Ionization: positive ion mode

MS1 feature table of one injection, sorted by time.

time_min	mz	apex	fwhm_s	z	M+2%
14.77	640.150	1.1e1	6	-	-
14.77	117.966	1.0e1	6	-	-
14.77	146.981	1.0e1	5	-	-
14.78	639.137	3.0e1	11	-	-
14.78	141.960	1.7e1	6	-	-
14.78	492.455	1.5e1	4	-	-
14.78	523.502	1.3e1	4	-	-
14.78	965.550	1.1e1	7	-	-
14.78	605.587	1.0e1	8	-	-
14.79	302.981	2.2e1	16	-	-
14.79	632.620	1.4e1	3	-	-
14.79	532.497	1.3e1	4	-	-
14.79	478.434	1.3e1	3	-	-
14.79	256.913	1.1e1	3	-	-
14.80	592.584	2.6e1	5	-	-
14.80	566.563	2.5e1	4	1	-
14.80	576.549	1.6e1	4	-	-
14.81	506.263	5.1e1	5	-	-
14.81	290.611	2.0e1	8	-	-
14.81	535.503	1.5e1	6	-	-
14.82	527.239	2.3e1	6	-	-
14.82	291.609	1.6e1	9	-	-
14.82	607.170	1.4e1	5	-	-
14.82	182.962	3.6e1	13	-	-
14.82	483.268	2.1e1	2	-	-
14.82	536.192	1.5e1	4	-	-
14.83	506.255	4.6e1	8	-	-
14.83	524.532	1.5e1	4	-	-
14.83	609.617	1.3e1	8	-	-
14.83	483.459	1.0e1	3	-	-
14.84	223.992	2.9e1	6	-	-
14.84	622.624	2.4e1	4	-	-
14.84	453.786	2.2e1	6	-	-
14.84	580.578	2.0e1	4	1	-
14.84	286.907	1.7e1	6	-	-
14.84	593.592	1.2e1	5	-	-
14.84	178.989	1.2e1	4	-	-
14.85	552.545	2.5e1	5	-	-
14.85	548.519	1.9e1	5	-	-
14.85	535.516	1.6e1	6	-	-
14.86	564.543	2.6e1	4	-	-
14.86	480.453	2.1e1	15	-	-
14.86	620.621	1.9e1	5	-	-
14.86	540.548	1.8e1	2	-	-
14.86	632.614	1.8e1	5	-	-
14.86	523.510	1.2e1	3	-	-
14.86	304.977	1.2e1	6	-	-
14.87	534.496	2.2e1	3	-	-
14.87	526.523	1.7e1	4	-	-
14.87	661.652	1.0e1	6	-	-
14.88	165.990	2.5e1	7	-	-
14.88	648.630	2.4e1	4	-	-
14.88	527.245	2.1e1	3	-	-
14.88	256.916	1.9e1	4	-	-
14.88	504.463	1.3e1	4	-	-
14.88	692.690	1.2e1	5	-	-
14.88	245.879	3.3e1	4	-	-
14.88	506.469	2.3e1	11	-	-
14.88	618.605	2.1e1	3	-	-
14.88	582.598	1.9e1	10	-	-
14.88	449.264	1.8e1	4	-	-
14.88	537.183	1.4e1	5	-	-
14.88	586.531	1.4e1	6	-	-
14.88	735.483	1.3e1	6	-	-
14.88	588.555	1.2e1	4	-	-
14.88	767.454	1.2e1	4	-	-
14.89	508.273	2.0e1	4	-	-
14.89	660.644	2.0e1	4	-	-
14.89	634.615	2.0e1	3	-	-
14.89	542.193	1.7e1	5	-	-
14.89	509.491	1.5e1	6	-	-
14.89	518.471	1.5e1	5	-	-
14.89	138.985	1.4e1	4	-	-
14.89	113.515	1.3e1	5	-	-
14.90	538.527	2.1e1	3	-	-
14.90	685.121	1.5e1	6	-	-
14.90	185.993	1.4e1	6	-	-
14.90	674.646	1.2e1	5	-	-
14.91	270.094	3.6e1	6	-	-
14.91	638.650	1.7e1	4	-	-
14.91	551.543	1.4e1	5	-	-
14.91	273.165	1.4e1	6	-	-
14.92	562.531	2.2e1	4	-	-
14.92	552.555	2.1e1	5	-	-
14.92	632.625	1.7e1	7	-	-
14.92	102.127	1.3e1	4	-	-
14.92	149.027	1.2e1	20	-	-
14.93	245.887	4.1e1	3	-	-
14.93	510.499	2.5e1	8	-	-
14.93	532.484	2.4e1	3	-	-
14.93	117.962	1.4e1	4	-	-
14.93	658.622	1.1e1	5	-	-
14.93	125.978	1.0e1	5	-	-
14.93	301.147	1.0e1	4	-	-
14.93	284.917	4.2e1	8	-	-
14.93	536.524	2.4e1	7	-	-
14.93	596.600	1.8e1	3	-	-
14.93	271.095	1.7e1	4	-	-
14.93	182.193	1.0e1	5	-	-
14.94	113.969	2.0e1	3	-	-
14.94	577.561	1.0e1	5	-	-
14.94	523.493	1.0e1	5	-	-
14.95	542.205	2.2e1	8	-	-
14.95	286.910	2.1e1	4	-	-
14.95	634.623	1.8e1	4	-	-
14.95	581.579	1.7e1	4	-	-
14.95	579.555	1.6e1	4	-	-
14.95	644.608	1.6e1	5	-	-
14.95	577.543	1.0e1	4	-	-
14.95	635.641	1.0e1	5	-	-
14.95	528.454	1.0e1	5	-	-
14.96	539.200	4.8e1	10	-	-
14.96	223.991	3.1e1	5	-	-
14.96	580.574	2.4e1	3	-	-
14.96	927.237	1.6e1	7	-	-
14.96	569.579	1.6e1	5	-	-
14.96	103.956	1.2e1	5	-	-
14.96	591.574	1.1e1	5	-	-
14.97	167.991	2.1e1	7	-	-
14.97	466.434	1.7e1	5	-	-
14.98	142.992	3.8e1	10	-	-
14.98	632.618	2.2e1	7	-	-
14.98	564.556	2.1e1	7	-	-
14.98	566.564	2.0e1	3	-	-
14.98	338.341	1.7e1	4	-	-
14.98	498.497	1.6e1	5	-	-
14.98	630.598	1.3e1	10	-	-
14.98	623.634	1.3e1	5	-	-
14.98	113.520	1.0e1	4	-	-
14.98	554.566	2.7e1	6	-	-
14.98	594.594	2.5e1	10	-	-
14.98	286.905	2.2e1	8	-	-
14.98	158.958	1.4e1	4	-	-
14.98	124.966	1.1e1	4	-	-
14.99	541.197	5.2e1	6	-	-
14.99	582.580	2.6e1	4	-	-
14.99	244.893	1.9e1	6	-	-
14.99	535.521	1.1e1	5	-	-
15.00	144.983	4.2e1	8	-	-
15.00	467.277	2.4e1	9	-	-
15.00	100.958	2.2e1	8	-	-
15.00	674.662	1.7e1	5	-	-
15.00	642.479	1.6e1	5	-	-
15.00	649.650	1.2e1	4	-	-
15.01	590.566	2.8e1	8	-	-
15.01	603.414	1.9e1	4	-	-
15.01	470.467	1.5e1	3	-	-
15.01	537.516	1.4e1	5	-	-
15.01	549.509	1.3e1	6	-	-
15.02	546.505	2.0e1	3	-	-
15.02	574.524	2.0e1	5	-	-
15.02	605.585	1.7e1	7	-	-
15.02	637.644	1.4e1	7	-	-
15.02	580.205	1.1e1	5	-	-
15.03	594.584	2.6e1	5	-	-
15.03	535.500	2.0e1	7	-	-
15.03	551.535	1.8e1	7	-	-
15.03	140.959	1.6e1	3	-	-
15.03	563.536	1.6e1	7	-	-
15.03	485.282	1.4e1	8	-	-
15.03	137.968	1.3e1	9	-	-
15.04	142.990	4.1e1	5	-	-
15.04	552.552	3.5e1	8	-	-
15.04	592.577	2.8e1	5	-	-
15.04	646.621	2.1e1	10	-	-
15.04	113.514	1.4e1	4	-	-
15.04	634.619	2.9e1	4	-	-
15.04	608.605	2.8e1	6	-	-
15.04	554.560	2.4e1	6	-	-
15.04	565.554	1.9e1	4	-	-
15.04	664.667	1.5e1	6	-	-
15.04	561.517	1.4e1	5	-	-
15.04	124.969	1.1e1	4	-	-
15.05	113.964	2.2e1	9	-	-
15.05	506.251	2.0e1	5	-	-
15.05	112.089	1.9e1	2	-	-
15.05	146.984	1.9e1	10	-	-
15.06	522.504	2.9e1	12	-	-
15.06	602.561	2.1e1	13	-	-
15.06	625.654	1.8e1	6	-	-
15.06	579.564	1.7e1	3	-	-
15.06	523.500	1.6e1	10	-	-
15.06	676.676	1.3e1	3	-	-
15.06	586.525	1.3e1	4	-	-
15.06	537.188	1.3e1	4	-	-
15.06	525.519	1.3e1	5	-	-
15.07	603.402	3.0e1	4	1	-
15.07	767.459	1.5e1	5	-	-
15.07	647.624	1.4e1	7	-	-
15.07	125.976	1.3e1	4	-	-
15.08	552.544	2.7e1	4	-	-
15.08	636.643	2.6e1	10	-	-
15.08	560.394	1.3e1	3	-	-
15.09	165.993	5.0e1	37	-	-
15.09	245.880	4.8e1	8	-	-
15.09	223.991	4.1e1	8	-	-
15.09	494.806	3.2e1	9	-	-
15.09	546.505	2.3e1	5	-	-
15.09	302.980	2.3e1	8	-	-
15.09	596.621	2.1e1	6	-	-
